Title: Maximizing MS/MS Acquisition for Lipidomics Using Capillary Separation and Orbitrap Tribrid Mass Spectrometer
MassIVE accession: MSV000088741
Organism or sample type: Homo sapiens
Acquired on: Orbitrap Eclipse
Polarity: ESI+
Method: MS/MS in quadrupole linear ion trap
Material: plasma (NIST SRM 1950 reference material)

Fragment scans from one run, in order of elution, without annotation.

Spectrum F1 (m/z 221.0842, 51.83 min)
209.0150 (8), 195.0401 (2), 177.0770 (6), 163.1950 (2), 161.1470 (2), 148.9660 (100), 136.0931 (2), 135.1600 (1), 122.9810 (1), 121.1070 (4), 107.0320 (4), 96.9800 (2), 94.9570 (3), 93.0161 (10), 91.0971 (20), 81.0581 (3), 75.0160 (12), 73.8740 (3), 72.9301 (24), 69.0480 (2), 56.9731 (5), 54.8960 (1)

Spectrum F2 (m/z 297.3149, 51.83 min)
282.8740 (13), 280.9391 (12), 279.2050 (5), 229.0690 (16), 228.0490 (5), 227.0630 (100), 226.0591 (16), 225.1100 (55), 180.9950 (6), 123.0970 (7), 97.0291 (10), 93.0510 (10), 91.0990 (29), 85.0610 (12), 83.0150 (9), 81.0440 (35), 74.8820 (6), 72.9720 (31), 70.9891 (9), 69.0320 (13), 56.9190 (21), 54.9011 (72)

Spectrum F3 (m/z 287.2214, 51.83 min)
270.9620 (15), 269.0820 (19), 231.2680 (11), 177.0821 (11), 163.0480 (12), 161.0291 (20), 155.0251 (12), 147.1470 (15), 135.0221 (17), 123.0780 (11), 117.0711 (11), 111.1410 (33), 109.0701 (15), 104.9970 (11), 99.0500 (100), 95.1111 (17), 83.0951 (17), 81.0791 (16), 72.9520 (10), 70.9900 (14), 69.0830 (50), 54.9521 (22)

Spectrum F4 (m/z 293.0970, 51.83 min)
233.2790 (7), 223.0820 (5), 209.1821 (7), 207.0510 (6), 205.0100 (8), 197.0560 (16), 195.0530 (6), 181.1750 (5), 177.0790 (6), 164.9740 (5), 148.9330 (21), 122.9750 (100), 121.0440 (11), 109.0361 (5), 107.0660 (5), 97.0560 (8), 85.0291 (11), 83.0531 (5), 81.0881 (8), 71.0300 (7), 69.0280 (11), 57.0191 (14)

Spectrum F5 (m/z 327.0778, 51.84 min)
309.8860 (2), 283.1320 (2), 251.9220 (3), 239.1420 (100), 233.8720 (4), 226.9930 (5), 225.0330 (33), 221.0710 (73), 154.0691 (2), 153.0720 (2), 139.0531 (2), 110.9731 (4), 110.0080 (2), 102.0950 (6), 99.0161 (17), 97.1181 (2), 91.0700 (3), 88.1081 (2), 85.0020 (3), 81.0560 (2), 72.9590 (10), 68.9130 (3)

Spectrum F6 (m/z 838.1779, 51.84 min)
779.3400 (7), 753.0960 (7), 639.3900 (6), 608.4880 (6), 603.2831 (5), 587.0270 (5), 585.9340 (19), 559.8090 (6), 559.1230 (6), 554.0990 (19), 552.8690 (6), 526.7410 (13), 511.8490 (5), 486.0030 (7), 484.8370 (10), 470.0571 (5), 385.9050 (9), 359.0280 (5), 170.8881 (5), 102.9531 (12), 102.1020 (100), 83.0811 (5)

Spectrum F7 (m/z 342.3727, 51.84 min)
325.7630 (28), 296.2480 (17), 253.9541 (18), 135.0321 (15), 125.0290 (20), 116.9330 (18), 110.9910 (17), 102.1360 (45), 100.0730 (66), 99.0280 (100), 97.1061 (15), 91.9890 (25), 91.0590 (51), 88.0680 (30), 85.0671 (47), 83.1150 (18), 80.9381 (26), 73.0241 (41), 71.9810 (16), 71.0220 (71), 69.0030 (20), 56.9740 (74)

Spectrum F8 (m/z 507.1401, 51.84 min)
460.1230 (9), 423.9550 (33), 423.1541 (9), 421.8130 (8), 412.2950 (16), 411.9921 (17), 409.2791 (7), 396.0050 (11), 386.1890 (11), 381.9671 (76), 380.7570 (14), 367.8030 (17), 354.6790 (8), 354.1610 (12), 353.7480 (28), 353.2420 (9), 124.0440 (26), 123.1030 (100), 102.0890 (16), 88.9610 (8), 87.9560 (22), 87.1001 (9)

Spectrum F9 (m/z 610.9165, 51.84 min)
510.8410 (11), 483.8741 (6), 468.7470 (10), 426.9541 (7), 419.8190 (5), 415.9110 (11), 384.8251 (5), 373.2220 (6), 358.7910 (5), 356.1381 (100), 355.0941 (69), 300.2740 (9), 299.2470 (10), 298.9041 (8), 286.1131 (6), 285.1010 (7), 239.9391 (6), 239.0050 (14), 221.0680 (12), 149.0681 (6), 91.0110 (6), 72.9580 (8)

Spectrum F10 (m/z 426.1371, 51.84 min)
384.6981 (4), 356.7531 (12), 272.0700 (2), 230.0350 (1), 228.9590 (2), 204.2501 (1), 203.1111 (100), 185.1200 (29), 167.1140 (2), 157.0880 (2), 149.0520 (3), 139.0941 (26), 97.0750 (3), 95.0400 (1), 71.0061 (14), 69.0591 (2), 57.0070 (8)

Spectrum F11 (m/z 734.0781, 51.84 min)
716.0610 (15), 667.3180 (23), 582.2600 (13), 579.0051 (15), 564.7410 (13), 555.5110 (17), 551.3220 (19), 550.1220 (20), 536.9990 (11), 522.8030 (13), 517.3350 (16), 510.8190 (27), 509.0811 (11), 410.4770 (14), 384.7021 (25), 228.1371 (13), 202.0891 (12), 197.0500 (21), 184.1081 (69), 101.9830 (100), 88.1130 (46), 74.0440 (51)

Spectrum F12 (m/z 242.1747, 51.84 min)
224.0531 (55), 214.0731 (22), 200.1100 (59), 196.0931 (29), 189.2340 (24), 188.0550 (100), 185.9890 (36), 175.9940 (22), 172.0671 (22), 158.0030 (29), 150.9321 (27), 141.9131 (28), 129.9721 (35), 128.1551 (22), 120.9670 (24), 107.0741 (25), 87.9960 (97), 86.1081 (21), 83.0430 (27), 56.9600 (83), 55.9010 (23), 54.9440 (41)

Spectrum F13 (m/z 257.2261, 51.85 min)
215.2551 (22), 210.9701 (31), 200.9540 (23), 183.0241 (17), 145.0220 (13), 142.1650 (27), 141.0481 (18), 133.0480 (18), 121.1350 (21), 109.0800 (20), 108.0250 (22), 107.0521 (22), 103.0590 (17), 99.0631 (18), 97.1360 (18), 95.0570 (36), 85.0591 (17), 81.0771 (27), 71.0800 (41), 69.0311 (18), 57.0280 (100), 54.9600 (31)

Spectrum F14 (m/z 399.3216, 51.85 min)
371.7220 (71), 357.8810 (24), 355.9631 (8), 339.1611 (6), 299.0610 (37), 255.2071 (12), 212.9770 (29), 199.1120 (100), 174.9481 (6), 147.0900 (13), 143.1510 (11), 129.0680 (71), 111.0110 (80), 109.0670 (5), 101.0751 (61), 85.0160 (36), 83.0250 (36), 71.0950 (80), 60.0200 (5), 58.9320 (9), 56.9781 (88), 54.8920 (30)

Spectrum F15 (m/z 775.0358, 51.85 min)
715.0300 (46), 604.9710 (49), 591.0320 (17), 577.8781 (56), 564.0230 (20), 541.8721 (89), 540.8130 (24), 537.1190 (15), 525.8730 (15), 513.8120 (56), 510.0190 (93), 483.1000 (17), 482.7580 (28), 467.9150 (77), 425.9530 (50), 383.8320 (78), 315.2310 (100), 314.3400 (52), 241.0900 (15), 239.2020 (19), 225.0821 (17), 184.1460 (26)

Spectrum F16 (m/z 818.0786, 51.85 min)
710.5010 (16), 622.0051 (27), 617.6410 (13), 584.9771 (22), 584.0840 (12), 579.9380 (13), 567.9190 (16), 553.6031 (13), 553.0201 (100), 526.7810 (41), 525.9440 (28), 513.4051 (11), 510.9830 (18), 504.6790 (13), 483.8511 (16), 468.9790 (32), 442.9430 (23), 426.8600 (60), 400.8011 (27), 394.8790 (12), 356.7010 (14), 184.0380 (73)

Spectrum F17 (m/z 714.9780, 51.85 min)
697.2800 (16), 605.0250 (26), 577.8580 (48), 563.9780 (16), 541.8300 (30), 535.8931 (11), 520.7070 (21), 514.8030 (13), 513.7330 (22), 509.9810 (100), 509.1390 (11), 492.7810 (11), 482.9140 (25), 467.7910 (48), 466.8551 (11), 440.7621 (20), 425.9870 (39), 425.6820 (29), 398.8430 (14), 383.8700 (37), 355.8960 (22), 121.0180 (20)

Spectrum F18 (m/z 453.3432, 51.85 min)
436.4640 (8), 435.2900 (100), 434.9400 (10), 421.2650 (8), 410.7740 (11), 389.7930 (21), 336.3400 (33), 335.9620 (7), 307.1161 (10), 290.9800 (7), 280.1490 (6), 239.2070 (6), 210.2180 (9), 209.2490 (29), 191.8981 (6), 189.1531 (12), 181.0181 (6), 123.0751 (18), 121.0731 (7), 100.1321 (10), 97.0551 (9), 88.0770 (9)

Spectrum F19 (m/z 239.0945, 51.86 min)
239.0971 (10), 222.0560 (100), 195.0271 (15), 194.2500 (18), 186.1560 (14), 184.0320 (19), 180.0390 (18), 166.1671 (17), 163.0300 (13), 158.1100 (33), 126.1460 (12), 125.0370 (12), 114.1240 (11), 103.0160 (44), 102.0410 (15), 99.9620 (15), 97.0560 (20), 95.0300 (15), 91.8851 (17), 89.0841 (18), 72.9960 (16), 58.9330 (27)

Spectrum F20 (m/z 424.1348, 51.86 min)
407.3980 (3), 406.2751 (4), 382.7540 (3), 381.7830 (22), 367.7210 (3), 357.6651 (3), 356.0351 (3), 354.0010 (15), 353.6650 (15), 352.1150 (5), 261.9091 (3), 255.3020 (3), 239.2420 (3), 209.0971 (3), 133.0781 (7), 102.1320 (13), 100.0311 (3), 98.9700 (100), 89.0030 (8), 88.0971 (3), 59.0150 (4), 56.9801 (7)

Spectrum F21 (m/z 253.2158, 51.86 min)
236.1790 (17), 235.2151 (15), 229.1831 (19), 228.8390 (30), 211.1980 (13), 206.9520 (15), 197.0770 (100), 179.1020 (27), 141.0521 (38), 123.0940 (15), 109.0910 (30), 105.0340 (12), 99.0350 (83), 97.0630 (26), 94.9570 (23), 83.0880 (21), 80.9831 (20), 71.0460 (20), 68.9890 (21), 66.9701 (19), 56.9960 (84), 54.9761 (13)

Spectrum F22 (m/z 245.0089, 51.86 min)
227.1380 (28), 217.2180 (17), 216.7861 (15), 202.9440 (14), 198.9520 (21), 162.9290 (43), 161.0240 (39), 144.9570 (26), 135.0481 (21), 133.0161 (18), 121.1470 (22), 118.9350 (46), 111.0290 (16), 99.0870 (79), 95.0870 (15), 87.0400 (19), 84.0460 (41), 82.9350 (62), 72.9750 (15), 56.9260 (15), 55.9640 (33), 55.0090 (100)

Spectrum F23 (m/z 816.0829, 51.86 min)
771.2970 (9), 766.7070 (16), 757.0870 (12), 695.3300 (11), 626.8470 (8), 617.9350 (8), 565.1410 (15), 561.8480 (7), 552.2651 (15), 551.7700 (13), 542.9280 (10), 536.8580 (9), 498.0030 (9), 496.9671 (8), 482.7740 (12), 467.7381 (13), 415.4770 (8), 382.7440 (11), 355.9641 (9), 184.9730 (30), 184.0430 (100), 111.0840 (9)

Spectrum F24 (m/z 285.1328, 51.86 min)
271.0760 (21), 269.1520 (61), 268.7870 (52), 267.0300 (22), 163.1561 (23), 160.9970 (36), 147.1800 (18), 144.1001 (100), 143.1111 (82), 141.9811 (81), 125.1660 (20), 123.1600 (27), 98.9491 (98), 97.0470 (17), 95.0470 (19), 89.0440 (35), 87.9850 (87), 85.0390 (18), 83.0790 (29), 71.0821 (43), 56.9561 (65), 55.0160 (61)

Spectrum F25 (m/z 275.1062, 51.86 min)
256.9740 (22), 232.9130 (9), 215.0351 (9), 203.1151 (11), 197.0420 (38), 187.0380 (11), 161.0131 (9), 159.0190 (13), 149.0290 (18), 144.9981 (12), 135.0561 (13), 132.9841 (12), 120.9721 (11), 111.1241 (10), 109.1241 (10), 105.1050 (100), 99.0001 (9), 95.0360 (14), 89.0951 (9), 81.0270 (12), 71.0190 (16), 57.0000 (18)

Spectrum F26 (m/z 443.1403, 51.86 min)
401.8690 (1), 374.0480 (1), 359.8191 (1), 315.2790 (3), 299.8320 (1), 239.9380 (3), 239.0491 (5), 222.0260 (3), 221.0110 (3), 203.1331 (100), 202.1560 (1), 185.1260 (29), 167.0520 (2), 157.1470 (1), 148.9160 (1), 139.0770 (15), 121.1141 (4), 81.0960 (1), 71.0751 (13), 56.9540 (5)

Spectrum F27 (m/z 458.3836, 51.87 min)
440.1530 (25), 357.7301 (30), 357.0010 (12), 353.1571 (14), 335.6901 (13), 315.2491 (15), 308.3640 (58), 308.0170 (30), 296.0491 (25), 265.8820 (17), 202.7940 (13), 199.0280 (19), 189.0400 (17), 184.9861 (21), 180.9720 (49), 153.1220 (13), 127.0790 (100), 110.0620 (17), 109.0570 (18), 102.9700 (59), 88.9640 (29), 73.9390 (19)

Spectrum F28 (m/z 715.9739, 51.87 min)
700.9020 (23), 607.8610 (43), 593.9080 (28), 581.0101 (42), 565.7531 (33), 545.1710 (22), 523.7280 (87), 521.8260 (26), 516.8510 (54), 512.9741 (100), 495.8030 (81), 485.8830 (37), 484.7430 (43), 470.8500 (71), 428.8711 (88), 412.8170 (20), 401.7071 (37), 400.7250 (33), 386.7710 (60), 384.9980 (21), 384.6730 (19), 358.7480 (21)

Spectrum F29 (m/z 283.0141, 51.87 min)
211.0740 (1), 142.8371 (1), 142.1550 (100), 88.0900 (39), 56.9491 (1), 54.9641 (10)

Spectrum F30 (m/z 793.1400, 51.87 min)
775.0630 (15), 721.8550 (14), 717.8210 (10), 646.7430 (11), 622.5750 (11), 589.6680 (10), 581.9291 (9), 578.2060 (7), 550.0590 (8), 515.0350 (8), 510.7440 (12), 480.5621 (15), 476.4970 (9), 473.1350 (9), 454.1850 (10), 443.7000 (16), 423.7300 (8), 202.0040 (9), 201.1131 (14), 184.1490 (22), 144.9320 (8), 102.1130 (100)

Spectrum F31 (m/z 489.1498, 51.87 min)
428.9160 (11), 419.3080 (14), 418.9841 (58), 411.1570 (100), 409.0150 (8), 405.2650 (8), 400.9550 (70), 393.0731 (15), 387.3310 (9), 360.9190 (8), 345.2590 (9), 312.6690 (7), 241.1791 (11), 210.7600 (11), 202.2011 (10), 167.0731 (10), 159.8340 (7), 122.9040 (63), 105.0451 (74), 90.9880 (22), 73.8760 (52), 73.0761 (19)

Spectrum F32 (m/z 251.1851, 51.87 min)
234.9890 (77), 234.0980 (30), 224.1881 (22), 220.0760 (18), 216.8551 (11), 206.1960 (15), 196.0800 (62), 191.9420 (9), 162.9920 (12), 154.1201 (11), 151.0130 (9), 150.0070 (27), 149.0661 (28), 135.1250 (16), 123.0450 (16), 101.0000 (30), 98.9720 (26), 94.9491 (17), 85.0701 (10), 60.0380 (32), 58.9540 (100), 56.9950 (62)

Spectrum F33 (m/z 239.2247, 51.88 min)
221.0440 (100), 197.0500 (9), 193.0881 (10), 183.0420 (7), 169.0590 (8), 163.1540 (10), 161.0141 (9), 149.0690 (11), 133.0271 (8), 123.1030 (15), 105.0700 (34), 102.0670 (85), 95.0940 (11), 90.9741 (76), 89.0150 (31), 83.0230 (6), 81.0840 (12), 72.9840 (55), 68.9520 (9), 59.9520 (9), 58.9110 (7), 56.9260 (33)

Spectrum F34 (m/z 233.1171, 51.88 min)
205.1260 (40), 187.1940 (33), 176.9600 (46), 175.1340 (23), 173.0660 (33), 168.0410 (16), 158.9950 (23), 149.1211 (51), 145.0080 (32), 135.0041 (28), 133.0831 (25), 131.0640 (20), 122.9951 (26), 121.0221 (27), 119.0991 (24), 107.0390 (30), 95.0031 (32), 93.0811 (22), 69.0300 (28), 58.9560 (53), 56.9511 (100), 54.9340 (19)

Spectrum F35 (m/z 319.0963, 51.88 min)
308.8120 (7), 301.0751 (8), 291.1681 (14), 277.1370 (6), 272.9810 (7), 259.1750 (16), 246.7860 (6), 241.0010 (13), 225.0090 (42), 219.0350 (12), 158.0070 (8), 149.0230 (14), 123.1080 (9), 121.0750 (71), 105.0271 (15), 98.9820 (100), 89.0421 (9), 88.0941 (6), 85.0211 (6), 75.0770 (7), 56.9680 (6), 54.9240 (7)

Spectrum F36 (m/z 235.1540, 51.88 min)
217.1841 (4), 207.0270 (2), 192.9960 (3), 191.0740 (2), 189.1650 (2), 179.0341 (87), 177.0581 (2), 175.0380 (5), 161.1290 (5), 147.1310 (3), 123.0530 (8), 119.0980 (3), 118.0070 (5), 111.1070 (2), 104.9251 (2), 101.0480 (4), 95.0000 (5), 93.0390 (2), 81.0220 (3), 58.8940 (2), 57.0550 (100), 54.9290 (2)

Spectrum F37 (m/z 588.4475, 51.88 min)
549.1100 (7), 542.3410 (7), 482.6650 (6), 479.1121 (9), 475.3451 (5), 456.1890 (5), 429.8771 (22), 407.1001 (13), 405.4801 (5), 383.1420 (11), 362.0020 (5), 340.1861 (10), 314.2881 (6), 311.0640 (9), 285.2050 (8), 256.0590 (7), 253.0330 (6), 129.0471 (8), 103.0941 (6), 102.0811 (30), 88.0760 (100), 80.9520 (6)

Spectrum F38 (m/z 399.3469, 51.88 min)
373.1240 (45), 358.9700 (31), 358.2310 (17), 356.7921 (100), 295.0750 (15), 277.3020 (33), 276.9740 (16), 267.1490 (50), 249.1850 (26), 239.0891 (16), 221.0750 (28), 200.0991 (25), 199.0730 (32), 147.0331 (14), 129.0630 (51), 112.0700 (13), 111.0031 (21), 102.1091 (47), 101.1290 (25), 71.0660 (25), 56.9760 (68), 54.9240 (14)

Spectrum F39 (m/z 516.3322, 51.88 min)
499.3941 (13), 498.8060 (22), 474.5120 (19), 447.1081 (14), 356.2661 (20), 355.1860 (11), 297.8771 (11), 286.9720 (21), 245.2770 (14), 238.9760 (100), 238.1650 (23), 229.0500 (13), 225.0251 (93), 221.0190 (71), 215.9491 (16), 202.0041 (39), 183.8960 (11), 165.0320 (18), 95.1050 (21), 91.0100 (37), 84.9010 (12), 73.0051 (26)

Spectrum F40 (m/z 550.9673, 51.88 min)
509.0570 (11), 508.7511 (7), 466.7370 (37), 424.8150 (64), 382.7620 (100), 370.1341 (23), 369.1100 (9), 355.9580 (7), 354.8091 (29), 299.9521 (14), 298.9530 (10), 296.1381 (21), 295.0750 (20), 240.1140 (47), 239.1010 (69), 226.0860 (18), 225.0650 (27), 222.0531 (29), 221.0880 (43), 166.9731 (11), 149.9710 (8), 149.0041 (15)

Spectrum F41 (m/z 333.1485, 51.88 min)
315.1920 (34), 291.1620 (40), 277.0670 (15), 273.1741 (18), 241.0801 (25), 201.1040 (18), 196.9930 (100), 163.0381 (29), 149.9390 (22), 148.9290 (41), 137.0700 (16), 133.0030 (52), 121.0540 (41), 119.0850 (28), 109.1130 (18), 98.9221 (42), 97.0660 (48), 94.8741 (19), 88.1020 (22), 82.9761 (16), 71.0480 (40), 56.9210 (30)

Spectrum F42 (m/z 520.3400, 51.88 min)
502.4120 (24), 485.2831 (6), 478.2070 (5), 427.4620 (5), 416.1800 (12), 411.6911 (8), 359.0380 (6), 300.2620 (6), 299.8590 (17), 299.1540 (24), 293.2060 (5), 282.2431 (6), 240.1950 (8), 224.1880 (14), 184.1100 (100), 104.0630 (50), 91.1191 (6), 88.0970 (61), 86.0450 (11), 83.0960 (6), 74.1001 (8), 59.9500 (6)

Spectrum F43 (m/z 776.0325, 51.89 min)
716.1170 (86), 606.1010 (70), 591.8090 (19), 579.0170 (87), 563.9351 (19), 552.8521 (23), 542.9720 (100), 526.8670 (30), 525.9050 (24), 515.7700 (21), 514.8751 (65), 511.0490 (69), 510.6940 (85), 495.9620 (30), 483.7901 (43), 468.9331 (65), 441.8481 (26), 426.7890 (96), 401.0270 (21), 399.7130 (24), 356.8440 (38), 184.1190 (19)

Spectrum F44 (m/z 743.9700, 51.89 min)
620.8320 (88), 578.8760 (21), 538.8461 (100), 538.4111 (7), 525.8771 (18), 511.9081 (69), 511.3870 (8), 498.7110 (9), 497.1630 (18), 496.7730 (45), 483.5450 (13), 470.4500 (8), 470.1030 (14), 469.8000 (15), 468.8040 (10), 454.8940 (26), 441.8020 (9), 427.8680 (21), 412.8150 (37), 399.7231 (7), 384.9790 (12), 355.1460 (8)

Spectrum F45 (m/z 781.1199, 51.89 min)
722.6640 (11), 651.8171 (25), 609.1370 (12), 598.3950 (28), 587.9860 (27), 583.9420 (85), 556.8500 (17), 551.9310 (100), 525.1300 (47), 524.7040 (36), 523.9921 (15), 510.0330 (70), 498.4131 (12), 468.1521 (12), 467.7330 (17), 430.4750 (13), 423.9500 (12), 398.4321 (20), 383.9970 (12), 184.0440 (73), 146.8940 (23), 102.0610 (38)

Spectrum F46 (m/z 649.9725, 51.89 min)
590.0670 (14), 582.0530 (26), 568.1201 (10), 550.0690 (100), 549.7090 (25), 522.9130 (95), 511.8630 (14), 508.4201 (16), 507.9221 (85), 480.7201 (31), 465.8730 (59), 441.8511 (33), 440.7690 (16), 438.7040 (21), 432.9950 (15), 423.9590 (19), 410.0771 (11), 400.0790 (27), 398.7860 (12), 397.8161 (20), 357.7520 (23), 353.7471 (12)

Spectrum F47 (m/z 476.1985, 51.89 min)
412.4301 (44), 372.1341 (49), 302.0440 (100), 300.2200 (31), 298.0491 (77), 296.9940 (55), 296.1320 (33), 284.1301 (33), 242.0621 (33), 241.0961 (82), 240.1510 (62), 228.1710 (46), 226.1040 (62), 225.0800 (46), 223.9980 (52), 222.0400 (50), 221.1040 (42), 167.0321 (60), 149.0120 (76), 142.0680 (51), 102.0461 (30), 88.0281 (84)

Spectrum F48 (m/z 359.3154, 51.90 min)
341.0990 (14), 270.0730 (7), 269.2071 (4), 226.1591 (5), 177.1031 (5), 136.9350 (3), 123.1310 (3), 111.0660 (4), 109.1490 (4), 99.9960 (35), 98.9950 (100), 97.0521 (12), 95.0840 (9), 91.0010 (6), 88.1120 (4), 85.0550 (7), 83.0890 (4), 81.0410 (8), 72.9501 (6), 70.9581 (14), 56.9381 (12), 54.9220 (7)

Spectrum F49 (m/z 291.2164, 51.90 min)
273.0820 (12), 231.1351 (8), 216.9921 (8), 213.1161 (14), 202.9120 (9), 197.0491 (57), 178.9881 (12), 160.9770 (9), 137.1040 (6), 135.0900 (10), 123.0160 (21), 120.9760 (100), 110.9701 (6), 109.0291 (15), 104.9530 (22), 97.1251 (6), 95.1331 (6), 84.9400 (7), 83.0530 (6), 81.0690 (7), 69.0111 (8), 58.9150 (8)

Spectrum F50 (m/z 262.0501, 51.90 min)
248.1740 (7), 244.2301 (11), 228.9971 (10), 218.1600 (15), 216.8911 (6), 209.1270 (7), 177.9570 (100), 173.8341 (13), 167.1290 (7), 159.8071 (28), 158.8900 (18), 156.9111 (6), 150.1370 (10), 141.0551 (5), 131.9441 (8), 110.0050 (6), 106.8650 (5), 99.0251 (34), 96.8870 (5), 73.9860 (5), 57.0760 (13), 55.9440 (5)

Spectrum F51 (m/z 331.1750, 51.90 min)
313.3530 (6), 271.1481 (6), 267.1240 (4), 257.0430 (5), 239.2031 (4), 229.1380 (10), 223.8420 (5), 203.1381 (5), 176.8510 (5), 149.0160 (8), 147.1340 (4), 121.0730 (6), 117.0951 (5), 98.9160 (100), 95.0320 (12), 91.0091 (7), 85.1141 (5), 82.9420 (4), 81.0810 (6), 72.9850 (5), 71.0500 (7), 57.0031 (5)

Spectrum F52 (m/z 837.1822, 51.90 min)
818.5810 (11), 794.2370 (10), 759.3840 (18), 646.9670 (17), 584.2240 (14), 567.3870 (13), 552.0840 (39), 551.6470 (10), 531.2680 (16), 524.9940 (13), 492.1771 (15), 482.8810 (13), 468.0781 (10), 458.4140 (10), 426.9880 (11), 416.5000 (9), 358.0760 (11), 356.0690 (17), 354.6770 (11), 185.0501 (11), 184.0510 (65), 102.1170 (100)

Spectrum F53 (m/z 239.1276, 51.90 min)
221.0921 (100), 210.9831 (17), 182.9770 (15), 179.1010 (11), 167.0060 (10), 162.9070 (14), 133.1280 (20), 123.1210 (12), 109.0081 (9), 104.9990 (32), 97.1210 (10), 95.0480 (27), 91.0250 (75), 88.9820 (35), 85.0271 (11), 82.9930 (12), 81.0590 (11), 73.0540 (52), 70.9811 (13), 68.9870 (18), 58.9530 (17), 56.9310 (26)

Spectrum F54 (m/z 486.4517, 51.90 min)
450.0141 (15), 436.1460 (7), 430.8130 (9), 415.3550 (14), 414.0700 (7), 402.6590 (11), 386.8170 (6), 374.7670 (39), 372.6680 (7), 371.2660 (12), 359.0970 (9), 358.7730 (18), 338.0911 (6), 332.1111 (10), 202.1681 (24), 184.1770 (7), 163.1650 (7), 127.1040 (7), 123.0530 (15), 102.0841 (70), 59.9201 (100), 58.8980 (17)

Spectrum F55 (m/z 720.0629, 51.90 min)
608.1251 (19), 582.9890 (16), 567.8500 (37), 553.5450 (21), 549.7330 (21), 529.7850 (16), 526.1330 (28), 525.8051 (26), 523.7941 (24), 511.9300 (20), 500.8340 (27), 498.0831 (30), 497.6890 (30), 496.8221 (16), 481.8660 (20), 472.7070 (28), 431.0680 (24), 426.9680 (16), 402.9141 (18), 386.9801 (19), 358.7710 (25), 88.1121 (100)

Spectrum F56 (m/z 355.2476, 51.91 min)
303.0480 (2), 284.9490 (100), 277.1430 (7), 268.9520 (14), 266.9970 (7), 249.1481 (10), 239.1261 (2), 221.1971 (4), 179.0311 (3), 165.2030 (5), 151.1330 (3), 149.0001 (2), 147.1170 (3), 123.1120 (3), 109.1031 (3), 95.0921 (2), 91.0090 (59), 74.9320 (2), 72.9621 (66), 68.9520 (2), 66.9460 (3), 57.0090 (17)

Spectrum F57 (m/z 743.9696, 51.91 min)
622.3981 (16), 621.8491 (100), 620.8511 (31), 579.9390 (24), 565.6510 (12), 540.0131 (65), 538.7841 (12), 526.8491 (26), 515.9250 (15), 512.8810 (94), 511.9500 (20), 497.8420 (35), 496.8311 (18), 470.8071 (19), 469.8480 (13), 456.0530 (15), 428.9850 (16), 426.8321 (15), 413.8260 (43), 412.7151 (26), 385.8720 (13), 183.9710 (45)

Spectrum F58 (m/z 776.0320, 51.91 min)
718.2300 (43), 717.8600 (43), 612.8110 (14), 608.0851 (30), 581.0800 (43), 580.7430 (34), 566.7230 (16), 555.0360 (25), 548.9861 (14), 545.2580 (13), 544.8000 (55), 529.2150 (14), 527.9120 (14), 516.9030 (55), 512.9280 (100), 485.7310 (42), 470.8040 (68), 468.7970 (14), 428.9140 (63), 402.7821 (21), 358.6941 (19), 102.1331 (59)

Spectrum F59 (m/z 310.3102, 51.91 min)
293.1560 (9), 275.1200 (11), 268.1771 (9), 265.2270 (11), 264.8750 (7), 246.9910 (6), 228.2810 (5), 163.0310 (10), 149.0270 (12), 138.9480 (12), 127.9220 (8), 124.9600 (6), 124.0970 (8), 123.0490 (14), 114.1040 (9), 101.0200 (100), 97.1320 (19), 95.0700 (13), 81.0200 (10), 69.0041 (21), 58.9770 (73), 56.9100 (43)

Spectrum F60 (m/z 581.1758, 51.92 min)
564.2460 (11), 553.7730 (7), 553.2500 (12), 528.7770 (9), 507.8000 (20), 495.6951 (12), 465.7930 (32), 423.8460 (56), 423.3910 (12), 412.1730 (68), 411.1550 (28), 410.7870 (7), 382.2280 (11), 381.6690 (100), 380.6691 (12), 353.7830 (28), 338.1600 (9), 284.8201 (8), 282.2650 (8), 198.1220 (26), 197.0221 (41), 102.0920 (12)
